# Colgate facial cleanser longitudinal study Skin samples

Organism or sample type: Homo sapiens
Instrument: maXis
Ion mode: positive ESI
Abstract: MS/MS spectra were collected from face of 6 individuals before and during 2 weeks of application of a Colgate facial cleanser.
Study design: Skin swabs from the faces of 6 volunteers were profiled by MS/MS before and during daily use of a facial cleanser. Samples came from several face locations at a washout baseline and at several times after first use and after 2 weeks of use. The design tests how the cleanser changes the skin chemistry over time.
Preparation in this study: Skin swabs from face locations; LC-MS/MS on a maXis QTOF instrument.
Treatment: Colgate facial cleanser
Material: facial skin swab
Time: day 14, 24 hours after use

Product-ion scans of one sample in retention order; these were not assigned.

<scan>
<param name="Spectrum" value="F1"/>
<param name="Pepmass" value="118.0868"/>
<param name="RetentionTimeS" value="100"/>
<m_z>118.0851 104.1499</m_z>
<intensity>100 6</intensity>
</scan>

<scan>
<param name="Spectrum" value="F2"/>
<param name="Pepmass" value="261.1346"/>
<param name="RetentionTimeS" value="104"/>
<m_z>261.1339 132.1028 245.0385 81.9606 215.0649 208.1431 215.1413 188.0790 222.1901 227.1339 169.0860 121.0998 243.1848 246.0928 159.8130 183.1789 183.0970</m_z>
<intensity>100 30 18 17 16 16 14 11 9 9 9 9 8 7 4 4 4</intensity>
</scan>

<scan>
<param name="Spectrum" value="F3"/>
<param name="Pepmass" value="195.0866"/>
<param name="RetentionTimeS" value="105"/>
<m_z>195.0876 159.0164 177.0748 160.1101 97.8642</m_z>
<intensity>100 10 7 5 2</intensity>
</scan>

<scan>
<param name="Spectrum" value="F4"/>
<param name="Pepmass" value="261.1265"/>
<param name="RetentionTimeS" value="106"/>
<m_z>131.0853 218.1379 207.1438 201.2082 245.2195 207.1027 244.1168 226.1305</m_z>
<intensity>100 98 93 65 65 42 39 21</intensity>
</scan>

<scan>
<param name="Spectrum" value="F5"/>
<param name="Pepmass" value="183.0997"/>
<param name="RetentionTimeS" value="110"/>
<m_z>159.9677 183.0978 165.0924 141.9646 95.0872 142.9655 97.9719 177.9773 137.1002 113.9600 158.9412 160.9680 107.0846 99.9861</m_z>
<intensity>100 95 47 36 30 26 26 24 22 17 16 16 10 5</intensity>
</scan>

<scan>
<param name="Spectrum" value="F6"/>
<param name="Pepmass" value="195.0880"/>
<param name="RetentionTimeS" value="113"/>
<m_z>195.0894 129.1059 177.1332 89.0572 170.9823 97.9924 179.1486 135.0483 173.2202</m_z>
<intensity>100 12 10 8 8 7 5 3 2</intensity>
</scan>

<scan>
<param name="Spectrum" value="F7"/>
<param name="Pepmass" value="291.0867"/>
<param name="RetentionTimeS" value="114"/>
<m_z>291.0829 123.0444 165.0580 139.0393 289.1666 131.0544 239.1260 189.0536 110.0692 151.0957 147.0455 272.0853 208.0778 95.0911 169.0532 197.8981 95.0517 273.1359 170.0597 207.0623 251.1956 273.0906 179.1390 159.0405 117.0546 247.9741 249.0741 121.0560 166.0546 231.1243 249.1731 274.1185 246.1111 289.1211</m_z>
<intensity>100 54 38 37 18 13 13 11 10 10 10 10 10 9 9 9 8 8 8 8 7 7 7 7 6 6 6 6 6 6 6 4 4 2</intensity>
</scan>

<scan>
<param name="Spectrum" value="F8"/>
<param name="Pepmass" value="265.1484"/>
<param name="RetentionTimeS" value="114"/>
<m_z>265.1478 124.0770 231.2108 207.1342 228.1450 166.0880 249.1466 139.0739 105.0291 235.1349</m_z>
<intensity>100 19 15 13 13 11 10 9 8 8</intensity>
</scan>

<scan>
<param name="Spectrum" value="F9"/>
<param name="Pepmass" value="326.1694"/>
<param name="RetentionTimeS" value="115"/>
<m_z>280.1670 236.1794 324.1937 265.2530 286.2925 265.1093 279.2395 266.0531 262.1447 247.2427 308.1636 179.0461 285.2809 265.1578 289.0643 237.1239 156.0735 232.2060 171.1344 207.1440</m_z>
<intensity>100 78 52 43 39 38 38 36 35 33 31 30 30 29 27 24 21 13 11 11</intensity>
</scan>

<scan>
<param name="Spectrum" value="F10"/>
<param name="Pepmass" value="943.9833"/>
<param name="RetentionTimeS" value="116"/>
<m_z>943.9935 438.0531 686.3206 321.9285 578.1924 387.0372 293.0755 274.1335 843.5521 322.0678 685.0271 346.0119 569.0381 590.1172 687.0986 489.1831 559.2685 389.0368 503.2029 905.2694 356.9244 911.0834 508.4233 373.1318 707.1423</m_z>
<intensity>100 10 10 8 8 8 7 7 7 6 6 6 5 5 5 5 5 4 4 4 3 3 2 2 2</intensity>
</scan>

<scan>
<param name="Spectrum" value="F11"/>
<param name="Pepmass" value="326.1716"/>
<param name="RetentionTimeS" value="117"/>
<m_z>280.1653 163.1512 129.0527 101.0591 209.0862 183.0557 264.1352 285.2921 188.1128 236.1720 265.0952 196.1332 232.0850 278.1812 255.0022 171.1158 208.1692 258.1143</m_z>
<intensity>100 46 35 31 29 28 27 26 25 22 21 21 21 19 13 12 7 7</intensity>
</scan>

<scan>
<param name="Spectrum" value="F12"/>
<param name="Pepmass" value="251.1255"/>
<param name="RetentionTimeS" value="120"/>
<m_z>251.1278 130.1003 205.0508 245.0446 146.9975 240.1330 232.0769 209.9650 240.1093</m_z>
<intensity>100 18 12 12 10 8 7 6 4</intensity>
</scan>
